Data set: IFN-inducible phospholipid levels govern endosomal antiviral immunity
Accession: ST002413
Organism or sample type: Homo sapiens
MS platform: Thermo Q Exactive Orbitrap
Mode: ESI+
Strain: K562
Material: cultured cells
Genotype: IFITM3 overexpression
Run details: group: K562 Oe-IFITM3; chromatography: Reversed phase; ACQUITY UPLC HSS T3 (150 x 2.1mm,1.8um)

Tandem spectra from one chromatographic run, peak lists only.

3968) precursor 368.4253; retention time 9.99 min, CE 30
368.425	100
230.735	5
202.969	5
129.055	14
120.967	5
111.044	7
109.102	5
107.967	6
101.060	6
95.086	6
71.086	4
59.061	5

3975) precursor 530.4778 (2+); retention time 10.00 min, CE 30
732.189	43
495.443	83
493.415	42
313.272	71
257.211	85
228.966	42
218.864	37
202.969	92
201.272	37
160.997	40
136.940	49
122.678	39
105.000	45
102.128	100

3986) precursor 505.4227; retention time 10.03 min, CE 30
505.421	53
388.306	35
232.944	31
134.098	31
102.128	36
92.076	87
90.017	28
88.113	34
85.102	36
71.086	58
66.912	33
59.061	100

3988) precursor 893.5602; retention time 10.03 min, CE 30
749.510	34
719.784	22
301.169	19
226.074	20
146.982	100
146.971	21
112.960	18
86.097	36
64.042	17

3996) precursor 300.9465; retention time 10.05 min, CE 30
241.236	30
240.232	75
153.967	22
136.940	100
92.077	43

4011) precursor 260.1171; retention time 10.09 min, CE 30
194.993	10
178.960	11
177.043	17
176.983	35
176.023	10
175.986	13
160.046	15
158.973	18
158.012	18
134.997	12
132.138	36
116.986	48
98.976	100
96.922	13

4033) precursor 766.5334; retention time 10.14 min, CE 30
583.097	41
465.044	36
341.305	52
184.073	100
146.982	80
120.966	39
102.128	41
92.080	62
92.075	61
89.060	80
81.070	38
71.086	42
59.061	40
57.071	47

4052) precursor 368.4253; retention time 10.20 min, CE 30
368.425	100
147.065	4
129.055	8
120.967	7
111.044	5
107.967	3
104.993	3
102.128	5
92.077	6
81.071	3
80.948	2
71.086	5
59.061	3

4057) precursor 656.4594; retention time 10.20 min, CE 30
638.346	23
548.376	25
463.361	24
383.275	20
337.402	21
328.060	26
327.058	100
299.026	43
297.006	30
102.128	41
70.003	20
59.061	39

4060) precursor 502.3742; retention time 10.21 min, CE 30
345.748	34
294.826	43
159.115	34
133.086	57
104.993	43
102.128	88
89.060	100
88.112	33
59.061	52

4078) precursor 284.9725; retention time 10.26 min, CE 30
249.186	82
200.983	36
183.080	40
181.979	39
163.969	49
120.966	100
118.835	34
97.102	45
92.076	83
69.071	46
67.056	29
59.061	55
57.070	31
51.913	31

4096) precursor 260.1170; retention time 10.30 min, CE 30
178.960	9
177.044	10
176.983	32
176.023	13
160.045	13
158.973	24
158.012	20
140.002	11
134.997	13
132.138	34
116.986	41
114.983	8
101.950	9
98.976	100

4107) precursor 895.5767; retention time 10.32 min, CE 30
862.104	25
834.471	34
736.986	25
195.965	23
184.074	34
146.982	100
113.909	20
86.097	64
65.910	21

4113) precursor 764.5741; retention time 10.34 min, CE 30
184.073	6
103.131	7
102.128	100
60.082	6

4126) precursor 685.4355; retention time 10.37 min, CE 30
685.433	100
613.499	8
126.089	7
113.031	7
92.068	6
86.026	6

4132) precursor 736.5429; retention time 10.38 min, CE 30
694.211	10
616.225	9
469.352	12
409.380	8
400.686	9
229.002	18
213.008	11
185.076	10
185.022	7
184.073	32
125.068	9
74.097	100
59.061	12

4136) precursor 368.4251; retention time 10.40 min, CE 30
368.425	100
159.853	3
129.055	7
120.966	4
111.045	5
102.128	3
101.060	5
92.080	4
92.075	5
91.930	3
81.070	3
79.991	3
71.086	4
59.061	3

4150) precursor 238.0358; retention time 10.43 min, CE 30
176.983	2
132.138	10
119.126	10
118.123	100
102.128	4
76.076	3

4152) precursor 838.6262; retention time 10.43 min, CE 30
775.531	35
774.544	45
762.503	56
761.506	35
220.928	31
184.073	100
111.063	30
103.016	28
92.078	45
80.880	30
59.061	33

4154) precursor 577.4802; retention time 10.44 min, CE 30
577.478	74
491.279	33
92.077	100
73.106	31
59.061	46

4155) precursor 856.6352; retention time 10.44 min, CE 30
811.734	29
775.540	32
774.538	84
773.539	63
664.844	27
434.719	29
295.264	25
238.753	27
184.074	100
180.903	23
163.107	24
109.102	25
92.080	33
92.075	33

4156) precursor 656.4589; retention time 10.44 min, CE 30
507.578	29
422.262	28
327.057	100
325.044	35
239.964	25
177.994	26
102.128	33
88.113	60
59.061	81
57.071	30

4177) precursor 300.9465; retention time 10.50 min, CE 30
240.232	84
195.989	36
136.940	100
102.092	25
92.077	32
69.071	21
59.061	38
52.010	17

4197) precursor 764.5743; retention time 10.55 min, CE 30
471.248	3
408.266	3
331.242	3
264.268	4
184.074	10
138.848	2
133.086	4
103.131	8
102.128	100
92.076	2
60.082	5

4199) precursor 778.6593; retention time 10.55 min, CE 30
289.059	15
273.045	16
272.048	14
271.048	100
255.054	60
253.038	13
243.017	35
240.059	14
239.058	71
229.017	11
227.021	36
184.073	85
118.123	18
92.077	17

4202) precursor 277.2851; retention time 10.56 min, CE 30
195.988	21
194.993	15
177.043	18
177.018	18
176.983	54
176.023	26
159.008	14
158.973	25
149.023	75
146.154	61
132.138	28
116.986	40
98.976	100
57.071	19

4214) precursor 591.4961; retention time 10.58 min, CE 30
591.494	100
466.214	35
437.979	34
355.312	41
291.230	50
277.860	39
133.086	40
102.128	30
92.081	33
92.076	77
89.060	77
85.102	52
71.086	97
59.061	57

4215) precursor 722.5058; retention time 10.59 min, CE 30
703.908	24
671.242	26
552.328	27
495.265	55
458.405	25
323.224	22
271.716	26
184.074	49
154.092	22
92.078	49
89.060	41
71.086	32
59.061	100
53.990	22

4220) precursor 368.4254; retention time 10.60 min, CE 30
368.425	100
332.828	4
138.953	3
129.055	7
113.920	4
111.045	4
102.128	5
101.060	5
92.080	4
92.076	5
83.086	4
59.061	3

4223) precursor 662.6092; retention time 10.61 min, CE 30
551.330	21
496.273	16
495.267	40
439.203	28
383.140	15
358.331	13
310.284	26
309.279	100
174.973	19
62.999	9
60.045	19
59.061	18
57.071	14
56.003	10

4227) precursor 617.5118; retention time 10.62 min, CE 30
617.509	99
490.157	33
316.310	33
307.134	34
290.081	37
282.902	36
102.128	53
92.076	63
88.113	100
85.102	84
82.869	32
71.086	90
57.071	54

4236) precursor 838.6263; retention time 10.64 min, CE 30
774.544	77
773.538	100
331.147	44
269.786	41
268.980	73
184.074	58
164.956	44
107.967	38
92.080	44
92.075	89
86.097	44
59.061	42

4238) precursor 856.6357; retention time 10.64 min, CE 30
775.540	42
774.541	67
773.534	41
762.501	42
761.505	33
747.730	36
521.255	52
312.146	31
268.979	37
202.251	30
184.073	100
92.078	58
63.969	24

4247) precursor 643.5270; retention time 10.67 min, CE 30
643.518	59
601.674	27
401.774	26
328.928	27
274.939	25
95.086	43
92.078	27
70.893	28
59.061	100

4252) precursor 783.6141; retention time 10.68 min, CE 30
457.173	27
363.351	27
232.130	22
227.129	28
211.891	28
184.073	100
149.815	21
92.076	24
59.061	50
57.071	34

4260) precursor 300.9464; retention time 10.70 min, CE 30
299.240	14
258.282	13
240.232	54
153.967	19
138.938	15
136.940	100
131.076	15
123.117	20
92.077	17
91.985	13
83.053	14
76.077	13
75.878	11
59.061	53

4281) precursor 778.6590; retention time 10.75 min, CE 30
491.342	12
272.048	24
271.048	100
256.056	12
255.054	54
243.016	33
240.060	16
239.058	57
228.025	10
227.022	43
214.985	8
211.028	14
184.073	18
59.061	11

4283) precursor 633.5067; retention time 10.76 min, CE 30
633.504	74
405.301	40
397.273	32
247.207	42
133.085	47
102.129	50
95.900	36
92.080	39
92.075	56
89.060	100
88.113	44
71.086	80
59.061	40
57.071	92

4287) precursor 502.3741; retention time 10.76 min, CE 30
327.724	32
269.754	39
114.867	30
102.128	100
92.078	61
89.061	60
79.097	33
65.929	30
59.061	83

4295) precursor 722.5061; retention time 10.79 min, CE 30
681.017	45
500.602	34
495.263	45
259.064	32
169.036	31
133.087	66
121.160	30
110.896	28
89.060	45
88.113	41
85.102	30
59.061	100

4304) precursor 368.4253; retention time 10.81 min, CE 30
368.425	100
309.281	5
268.264	4
262.800	5
247.174	4
190.145	4
147.065	5
130.151	4
129.055	12
104.993	4
101.060	6
81.071	6
71.087	7
59.061	6

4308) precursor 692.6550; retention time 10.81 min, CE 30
280.263	64
263.236	30
226.102	21
224.124	25
191.821	22
146.149	19
102.135	20
102.128	68
60.045	100
59.061	47

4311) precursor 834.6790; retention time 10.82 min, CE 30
834.675	100
184.074	37
125.134	20
92.077	46
59.061	31
58.063	17

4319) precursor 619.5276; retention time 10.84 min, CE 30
619.525	100
496.093	28
102.128	28
92.078	45
88.113	26
59.061	23

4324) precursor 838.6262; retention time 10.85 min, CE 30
774.542	40
773.539	100
655.622	46
654.613	45
551.997	25
268.852	27
205.900	24
184.074	32
146.982	29
86.097	28
59.061	35

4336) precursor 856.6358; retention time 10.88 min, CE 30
774.535	100
773.538	77
761.501	55
563.200	41
352.059	33
268.977	38
184.073	92
149.092	31
133.085	38

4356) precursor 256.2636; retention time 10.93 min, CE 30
256.263	63
194.992	36
192.041	30
175.986	46
173.942	30
171.945	100
158.012	25
154.933	22
152.938	37
104.993	27
98.976	41
92.080	30
71.086	24
59.061	31

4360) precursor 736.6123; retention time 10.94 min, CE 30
325.823	22
229.001	100
213.006	45
210.992	23
197.011	37
102.128	17
88.929	19
59.061	90

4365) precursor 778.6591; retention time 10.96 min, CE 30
491.341	12
289.059	13
272.049	23
271.048	100
257.050	9
256.054	10
255.054	62
244.018	9
243.017	38
240.059	17
239.059	71
228.022	10
227.022	39
211.027	10

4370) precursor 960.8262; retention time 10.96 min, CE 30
352.978	69
324.677	59
159.953	77
92.077	100

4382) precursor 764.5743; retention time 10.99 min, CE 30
546.746	5
529.594	6
418.420	6
394.859	6
199.960	5
184.075	8
103.132	7
102.128	100
92.078	15
67.062	5
60.082	6
59.061	9

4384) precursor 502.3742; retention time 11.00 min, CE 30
133.086	67
102.128	100
89.060	61
88.113	44
71.086	49
59.061	86

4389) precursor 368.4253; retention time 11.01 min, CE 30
368.424	100
268.264	9
188.955	6
147.065	5
129.055	13
111.044	10
102.128	8
101.060	12
81.070	5
71.086	9
59.896	4
59.061	9
57.071	10

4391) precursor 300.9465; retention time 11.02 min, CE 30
268.084	19
240.232	62
237.955	17
233.854	20
200.985	18
195.988	26
153.967	27
136.940	100
106.871	19
102.092	40
100.024	19
69.071	21
59.061	51

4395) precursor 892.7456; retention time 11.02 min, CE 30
850.867	20
340.092	23
339.093	100
311.062	30
253.941	17
218.191	17
92.076	39

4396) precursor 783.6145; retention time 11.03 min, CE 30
783.606	44
653.037	44
524.454	45
335.359	45
273.044	54
184.073	100
102.128	46
82.009	35
59.061	54

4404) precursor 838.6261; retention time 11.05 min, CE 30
775.548	42
774.543	100
773.536	95
762.497	43
761.502	43
522.262	50
521.256	75
444.330	35
274.873	43
268.978	60
92.080	43
92.075	36
71.086	45
59.061	63

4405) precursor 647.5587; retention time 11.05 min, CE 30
647.557	100
538.568	29
264.268	53
247.765	29
102.129	30
92.078	83
59.061	30
54.961	27
53.989	22

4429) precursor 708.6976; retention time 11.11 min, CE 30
173.102	9
102.128	9
92.904	8
92.080	11
92.075	17
91.094	7
75.015	7
60.065	8
60.045	8
59.061	100

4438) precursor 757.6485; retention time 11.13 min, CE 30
184.073	3
92.077	3
88.113	2
60.065	2
59.061	100
